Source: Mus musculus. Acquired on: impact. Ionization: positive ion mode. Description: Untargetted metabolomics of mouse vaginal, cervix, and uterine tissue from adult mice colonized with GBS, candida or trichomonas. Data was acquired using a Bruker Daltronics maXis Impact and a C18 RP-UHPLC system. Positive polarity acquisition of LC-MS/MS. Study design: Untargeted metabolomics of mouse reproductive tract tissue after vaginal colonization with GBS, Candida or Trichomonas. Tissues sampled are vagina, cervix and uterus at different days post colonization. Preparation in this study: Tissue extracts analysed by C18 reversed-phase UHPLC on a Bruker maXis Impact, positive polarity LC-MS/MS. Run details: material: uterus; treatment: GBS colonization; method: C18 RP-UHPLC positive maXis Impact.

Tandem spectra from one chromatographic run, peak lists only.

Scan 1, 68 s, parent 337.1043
strong (>30%): 294.9188 312.9275 337.1028
medium (5-30%): 276.9064 290.9006 295.9180 299.9011 308.9075 313.9256 314.9271

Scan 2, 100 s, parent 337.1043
strong (>30%): 294.9175 312.9296
medium (5-30%): 276.9080 290.8932 295.9156 296.9111 308.9084 313.9312 314.9220 337.1039

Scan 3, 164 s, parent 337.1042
strong (>30%): 294.9182 312.9293
medium (5-30%): 276.9070 290.8976 295.9227 296.9168 308.9063 313.9274 314.9221 337.1026

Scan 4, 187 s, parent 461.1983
strong (>30%): 459.1792 461.2002
medium (5-30%): 329.8858 368.8809 428.8530 446.8617
weak (<5%): 378.8591

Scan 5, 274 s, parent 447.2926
strong (>30%): 447.2944
medium (5-30%): 262.9181 368.8910 428.8526
weak (<5%): 445.2761

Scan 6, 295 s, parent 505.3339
strong (>30%): 505.3355
medium (5-30%): 329.8864 502.4618
weak (<5%): 184.0713 299.9021 300.9305 320.8825 428.8530 444.8154 462.8329

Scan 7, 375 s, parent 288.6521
strong (>30%): 136.9301 154.9417 172.9514 184.0729 190.9613 246.9884
medium (5-30%): 104.1072 124.9999 210.9659 228.9767

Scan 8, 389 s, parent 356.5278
strong (>30%): 104.1078 136.9297 184.0728 228.9744 286.1263 331.2156
medium (5-30%): 172.9522 198.9690 216.9774 336.1955

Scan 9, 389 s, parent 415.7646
strong (>30%): 104.1066 184.0725 335.1902
medium (5-30%): 131.0006 167.0433 216.9761 228.9783 277.1541 331.2146 353.1941

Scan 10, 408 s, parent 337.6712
strong (>30%): 86.0978 155.0014 163.0152 173.0118 184.0715 189.0046 191.0220
medium (5-30%): 124.9979 207.0175 217.0375

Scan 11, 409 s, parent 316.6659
strong (>30%): 124.9996 155.0019 163.0151 173.0118 191.0222
medium (5-30%): 86.0972 112.9905 149.0124 172.9503 184.0720

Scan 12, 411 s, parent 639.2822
strong (>30%): 184.0727 639.2832
medium (5-30%): 316.9927 335.0062 391.0304 459.2207 477.2271 478.2324 495.2405 549.2488

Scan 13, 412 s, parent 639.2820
strong (>30%): 184.0729 477.2320 639.2823
medium (5-30%): 228.9792 316.9968 335.0045 391.0312 459.2194 478.2291 495.2387

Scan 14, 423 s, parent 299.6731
strong (>30%): 104.1075 136.9307 154.9416 172.9515 184.0728 190.9623 228.9779
medium (5-30%): 131.0010 210.9669 216.9791

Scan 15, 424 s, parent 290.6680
strong (>30%): 104.1075 172.9527 184.0722 216.9771
medium (5-30%): 112.9904 131.0021 136.9314 190.9617 198.9652 228.9771

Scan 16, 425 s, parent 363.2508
strong (>30%): 184.0725 335.0046 363.2507
medium (5-30%): 86.0980 124.9996 136.9298 154.9417 172.9517 190.9613 243.0537

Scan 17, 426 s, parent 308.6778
strong (>30%): 104.1071 184.0720 256.0004
medium (5-30%): 112.9912 154.9399 172.9537 190.9619 214.9393 216.9783 228.9797

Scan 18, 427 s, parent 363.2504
strong (>30%): 335.0056 363.2501
medium (5-30%): 86.0962 136.9319 154.9415 172.9505 184.0741 190.9636 228.9782 263.0808

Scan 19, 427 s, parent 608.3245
strong (>30%): 104.1071 184.0726 605.4233
medium (5-30%): 341.3061 477.2307 495.2363 506.2918 562.3154 606.4234 608.3223

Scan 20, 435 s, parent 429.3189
strong (>30%): 429.3189
medium (5-30%): 163.0172 184.0720
weak (<5%): 85.0302 86.0964 124.9995 136.9318 172.9470 190.9654 369.2052

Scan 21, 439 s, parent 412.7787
strong (>30%): 184.0728 337.2046
medium (5-30%): 86.0970 125.0004 163.0157 264.2688 338.2099 339.2261 359.2451 371.2612

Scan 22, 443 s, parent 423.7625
strong (>30%): 86.0973 125.0002 163.0154 184.0723 269.1049 287.1161 351.1839 369.1945 387.2061 419.2560

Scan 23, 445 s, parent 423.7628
strong (>30%): 86.0968 124.9993 163.0150 184.0730 269.1064 287.1161 351.1817 369.1953 387.2049 419.2566

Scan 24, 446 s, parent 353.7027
strong (>30%): 124.9999 155.0009 173.0118 184.0721 191.0225
medium (5-30%): 86.0944 163.0144 181.0220 190.9619 247.0842

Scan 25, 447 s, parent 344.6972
strong (>30%): 229.0746 247.0844
medium (5-30%): 125.0006 163.0144 184.0728 201.0420 201.0792 211.0649 248.0900 283.2629

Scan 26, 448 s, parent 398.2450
strong (>30%): 398.2453
medium (5-30%): 86.0973 124.9996 136.9308 163.0148 184.0735 331.2161 337.2065 339.2205 357.2324

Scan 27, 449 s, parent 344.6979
strong (>30%): 229.0758 247.0846
medium (5-30%): 86.0979 124.9996 163.0159 184.0727 211.0631 217.0746 248.0914 283.2634

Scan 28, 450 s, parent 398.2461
strong (>30%): 398.2455
medium (5-30%): 86.0966 124.9983 163.0156 184.0713 311.1907 331.2168 337.2056 339.2225
weak (<5%): 319.2001

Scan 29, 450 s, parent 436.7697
strong (>30%): 86.0976 124.9999 163.0152 184.0728 269.1046 339.2196 351.1863 357.2292 369.1926 387.2051

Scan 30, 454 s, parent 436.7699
strong (>30%): 86.0974 163.0147 184.0718 247.0862 269.1068 287.1171 337.2055 351.1835 369.1952 387.2054

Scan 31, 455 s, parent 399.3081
strong (>30%): 399.3087
weak (<5%): 86.0977 163.0148 184.0713 198.9668 331.2163 337.1757 337.2062 339.2198 357.2322

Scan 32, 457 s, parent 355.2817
strong (>30%): 303.1842 355.2828
medium (5-30%): 124.9991 154.9447 163.1475 184.0755 247.0868 285.1724 304.1860 321.1964

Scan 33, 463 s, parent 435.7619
strong (>30%): 86.0956 125.0010 163.0151 184.0726 349.1689 363.1472 419.2573
medium (5-30%): 339.2209 369.1984 411.2067

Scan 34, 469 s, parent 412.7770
strong (>30%): 184.0727 337.2052 371.2646
medium (5-30%): 124.9998 198.9664 216.9776 319.1937 339.2162 362.2614 371.7639

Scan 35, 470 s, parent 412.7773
strong (>30%): 184.0727 337.2039
medium (5-30%): 86.0961 163.0143 198.9632 216.9776 264.2686 338.2046 362.2613 371.2633

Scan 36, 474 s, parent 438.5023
strong (>30%): 438.5036
medium (5-30%): 86.0979 124.9981 163.0154 184.0741 393.1976 395.2077 419.2508
weak (<5%): 375.1871 377.2009

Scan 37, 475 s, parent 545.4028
strong (>30%): 545.4040
medium (5-30%): 184.0715
weak (<5%): 319.2298 339.2201 375.2551 392.2732 462.3335 478.3337 479.3307 543.3012

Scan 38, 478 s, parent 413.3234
strong (>30%): 413.3242
medium (5-30%): 184.0737 311.2956 337.2034 371.2683
weak (<5%): 163.0171 258.0419 264.2667 319.1964 362.2603

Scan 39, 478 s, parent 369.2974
strong (>30%): 311.2944 369.2971
medium (5-30%): 198.9684 264.2709 312.2988 341.2020
weak (<5%): 180.9554 216.9814 337.2042 362.2600

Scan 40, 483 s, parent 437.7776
strong (>30%): 86.0976 184.0733 337.2039 351.1847 369.1967 387.2059
medium (5-30%): 125.0001 163.0149 247.0847 339.2216

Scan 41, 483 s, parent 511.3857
strong (>30%): 362.2620 371.2645 371.7664 380.2691
medium (5-30%): 198.9660 216.9774 258.0405 264.2685 362.7606 380.7708

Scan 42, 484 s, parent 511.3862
strong (>30%): 362.2586 371.2641 371.7663 380.2698
medium (5-30%): 184.0742 216.9766 258.0405 264.2664 362.7625 380.7708

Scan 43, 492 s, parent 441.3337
strong (>30%): 438.5046 439.5064 441.3343
medium (5-30%): 184.0736

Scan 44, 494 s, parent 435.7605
strong (>30%): 86.0957 124.9990 163.0148 181.0261 184.0738 357.1738 375.1869
medium (5-30%): 215.0567 339.2233 419.2513

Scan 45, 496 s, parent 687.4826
strong (>30%): 685.4646 687.4807
medium (5-30%): 184.0737 335.2195 545.4174 684.4504
weak (<5%): 341.3043 391.2399 546.4237 549.4882

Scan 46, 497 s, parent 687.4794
strong (>30%): 687.4809
medium (5-30%): 184.0726 335.2179 391.2446 684.4513 685.4634
weak (<5%): 375.2491 478.3275 503.3730 545.4197

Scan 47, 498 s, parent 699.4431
strong (>30%): 184.0727 699.4440
weak (<5%): 311.2924

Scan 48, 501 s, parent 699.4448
strong (>30%): 184.0728 699.4454

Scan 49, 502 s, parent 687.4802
strong (>30%): 685.4651 687.4810
medium (5-30%): 184.0732 335.2206 391.2451
weak (<5%): 317.2099 336.2219 684.4537 685.9629

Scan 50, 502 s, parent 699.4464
strong (>30%): 184.0730 699.4450
medium (5-30%): 311.2951

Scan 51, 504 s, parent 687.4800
strong (>30%): 685.4648 687.4797
medium (5-30%): 184.0724 335.2183 391.2467 685.9639
weak (<5%): 317.2086

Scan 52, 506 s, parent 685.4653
strong (>30%): 685.4652
medium (5-30%): 311.2949 317.2075 335.2190
weak (<5%): 184.0727 373.2342 391.2434 682.4501 682.6323 683.4500

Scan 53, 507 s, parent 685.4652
strong (>30%): 685.4648
medium (5-30%): 311.2936 317.2092
weak (<5%): 184.0736 333.1994 335.2169 373.2339 391.2456 682.6377 683.4489

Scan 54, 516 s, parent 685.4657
strong (>30%): 685.4662
medium (5-30%): 311.2953 683.4499
weak (<5%): 184.0733 297.2772 317.2067 333.2036 335.2187 391.2411 682.6387

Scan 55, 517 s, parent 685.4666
strong (>30%): 683.4490 685.4662
medium (5-30%): 311.2936 317.2083 333.2031
weak (<5%): 184.0728 297.2803 373.2348 389.2320 682.6310

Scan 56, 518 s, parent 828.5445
strong (>30%): 184.0730
medium (5-30%): 146.9820 185.0757 645.4856 646.4918 769.4778 770.4807 828.5461

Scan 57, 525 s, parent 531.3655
strong (>30%): 529.4082 531.3661
medium (5-30%): 184.0729 528.3210 529.3397
weak (<5%): 195.1001

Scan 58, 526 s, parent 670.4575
strong (>30%): 283.2632 311.2943 670.4592
medium (5-30%): 184.0716 284.2678 312.2963 667.4526 668.6218
weak (<5%): 668.4492

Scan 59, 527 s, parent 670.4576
strong (>30%): 283.2631 311.2947 668.6198 670.4592
medium (5-30%): 284.2662 312.2983
weak (<5%): 184.0723

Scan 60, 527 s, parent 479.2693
strong (>30%): 479.2691
medium (5-30%): 184.0747 341.2447

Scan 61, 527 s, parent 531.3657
strong (>30%): 531.3669
medium (5-30%): 184.0732 528.3221 529.3275 529.4031

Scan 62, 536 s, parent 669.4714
strong (>30%): 669.4707
medium (5-30%): 283.2624 311.2934 317.2076 666.5008 667.4598 667.4998
weak (<5%): 284.2670 312.2988 373.2356

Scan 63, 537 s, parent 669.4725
strong (>30%): 669.4707
medium (5-30%): 283.2625 311.2947 317.2086 666.4996 667.4542
weak (<5%): 284.2680 312.2973 373.2351 665.4938

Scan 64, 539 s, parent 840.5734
strong (>30%): 184.0728
medium (5-30%): 185.0771 657.5071 658.5088 778.4745 779.4811 781.4982 782.5037 838.5566 840.5741

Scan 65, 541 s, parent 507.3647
strong (>30%): 507.3654
medium (5-30%): 195.0982
weak (<5%): 85.0304 251.1230 313.2790 505.3573

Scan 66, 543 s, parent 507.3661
strong (>30%): 507.3659
medium (5-30%): 195.0982 505.3514

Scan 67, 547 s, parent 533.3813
strong (>30%): 533.3813
weak (<5%): 184.0742 195.0975 199.1439 339.2967 530.3374 531.3510 531.3907

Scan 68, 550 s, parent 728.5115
strong (>30%): 184.0728
medium (5-30%): 146.9813 728.5049
weak (<5%): 545.4554

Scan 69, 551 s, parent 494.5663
strong (>30%): 494.5660
weak (<5%): 71.0874 85.1036 184.0723 242.2831 270.3135 362.1966 491.3738

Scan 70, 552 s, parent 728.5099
strong (>30%): 184.0729
medium (5-30%): 146.9817 728.5051
weak (<5%): 523.4738 669.4485

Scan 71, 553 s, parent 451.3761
strong (>30%): 451.3770
medium (5-30%): 451.2547 451.3361

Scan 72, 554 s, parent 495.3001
strong (>30%): 495.3001
weak (<5%): 85.1040 90.9732 158.9664 184.0737 226.9529 242.2864 270.3166

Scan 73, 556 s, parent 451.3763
strong (>30%): 184.0729 451.3723
medium (5-30%): 228.2719

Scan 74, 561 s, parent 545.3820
strong (>30%): 545.3823
medium (5-30%): 205.0835
weak (<5%): 85.1005 184.0733 261.1118 341.2990

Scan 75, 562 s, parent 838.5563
strong (>30%): 184.0730 655.4908 779.4857 838.5585
medium (5-30%): 146.9807 185.0761 656.4940 657.5044 780.4865 781.4942

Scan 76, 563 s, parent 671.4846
strong (>30%): 669.4681 671.4852
medium (5-30%): 283.2625 311.2950 335.2204 668.6207 668.7745 669.1088 669.6263
weak (<5%): 312.2974

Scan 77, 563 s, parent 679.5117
strong (>30%): 679.5131
medium (5-30%): 311.2947 367.2456 677.4607
weak (<5%): 184.0719 297.2758 313.2718 423.2741 424.2749 654.4503

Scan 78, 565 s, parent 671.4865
strong (>30%): 671.4856
medium (5-30%): 283.2631 311.2937 335.2199 668.6204 668.7770 669.1104 669.4676
weak (<5%): 284.2667 669.6231

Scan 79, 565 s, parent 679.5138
strong (>30%): 679.5132
medium (5-30%): 311.2947 367.2450 677.4608
weak (<5%): 184.0721 297.2785 421.2161 423.2729 489.3529 505.3560

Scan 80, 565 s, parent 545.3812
strong (>30%): 545.3835
medium (5-30%): 205.0838

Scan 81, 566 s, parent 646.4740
strong (>30%): 646.4745
medium (5-30%): 335.2172 391.2440 643.4568 644.4592
weak (<5%): 311.2607 333.1990 336.2209 505.3550 644.4168

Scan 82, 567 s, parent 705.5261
strong (>30%): 184.0729 705.5290
medium (5-30%): 185.0761 367.2465 703.4763
weak (<5%): 703.1363

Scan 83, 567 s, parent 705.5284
strong (>30%): 184.0730 705.5276
medium (5-30%): 185.0750 367.2445 703.1301 703.4708
weak (<5%): 423.2698 702.7990

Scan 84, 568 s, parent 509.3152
strong (>30%): 508.5817 509.3151 509.5854

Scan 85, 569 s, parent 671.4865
strong (>30%): 671.4862
medium (5-30%): 283.2625 311.2938 335.2180 669.4667
weak (<5%): 284.2662 336.2207 391.2444 668.6158 668.7731

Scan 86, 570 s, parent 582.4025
strong (>30%): 582.4042
weak (<5%): 158.9623 330.8890

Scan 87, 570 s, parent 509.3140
strong (>30%): 509.3136
medium (5-30%): 184.0732 229.1441 507.3351
weak (<5%): 506.5633

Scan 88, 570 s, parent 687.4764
strong (>30%): 685.4621 687.4794
medium (5-30%): 184.0728 349.2003 351.2161 373.2017 684.4567 684.6435 685.7771
weak (<5%): 339.2931

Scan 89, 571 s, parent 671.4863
strong (>30%): 671.4865
medium (5-30%): 311.2939 335.2191
weak (<5%): 283.2635 312.2981 336.2221 337.2734 391.2451 668.6190 669.4692

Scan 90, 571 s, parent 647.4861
strong (>30%): 647.4861
medium (5-30%): 335.2181 644.4568 645.4694
weak (<5%): 313.2719 333.1981 334.2074 336.2240 391.2487 645.3708

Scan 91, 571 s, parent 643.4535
strong (>30%): 643.4550
medium (5-30%): 333.2041 335.2182 389.2294 639.7587 640.0895 640.4247
weak (<5%): 227.1288 391.2433 640.7619

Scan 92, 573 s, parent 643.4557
strong (>30%): 643.4548
medium (5-30%): 333.2041 335.2177 389.2266 391.2457 640.0906 640.4208
weak (<5%): 227.1292 639.7535 641.4246

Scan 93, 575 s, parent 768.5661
strong (>30%): 184.0728 627.5352 709.5160
medium (5-30%): 146.9814 341.3055 628.5386 710.5140 766.1724 766.5095 766.8411

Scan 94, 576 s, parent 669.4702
strong (>30%): 669.4702
medium (5-30%): 283.2621 311.2956 333.2029 335.2188
weak (<5%): 284.2650 312.2990 337.2740 389.2297 391.2461

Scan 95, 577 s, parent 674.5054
strong (>30%): 671.4824 672.4874 674.5050
medium (5-30%): 335.2179 391.2476
weak (<5%): 336.2188

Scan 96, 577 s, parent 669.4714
strong (>30%): 669.4710
medium (5-30%): 283.2630 311.2944 333.2026
weak (<5%): 312.2964 334.2071 335.2201 337.2728 389.2300 391.2448

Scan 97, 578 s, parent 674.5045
strong (>30%): 671.4834 672.4911 674.5035
medium (5-30%): 333.2027 335.2202 391.2439

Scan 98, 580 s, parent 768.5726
strong (>30%): 184.0725 627.5349 709.5156
medium (5-30%): 146.9810 341.3065 563.5385 628.5380 710.5159 766.1710 766.5156

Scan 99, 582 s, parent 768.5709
strong (>30%): 184.0727 627.5334 628.5367
medium (5-30%): 146.9811 341.3040 563.5391 709.5185 710.5189 766.5152 766.5732

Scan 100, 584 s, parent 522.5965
strong (>30%): 522.5970
medium (5-30%): 252.8775 520.5833
weak (<5%): 184.0752
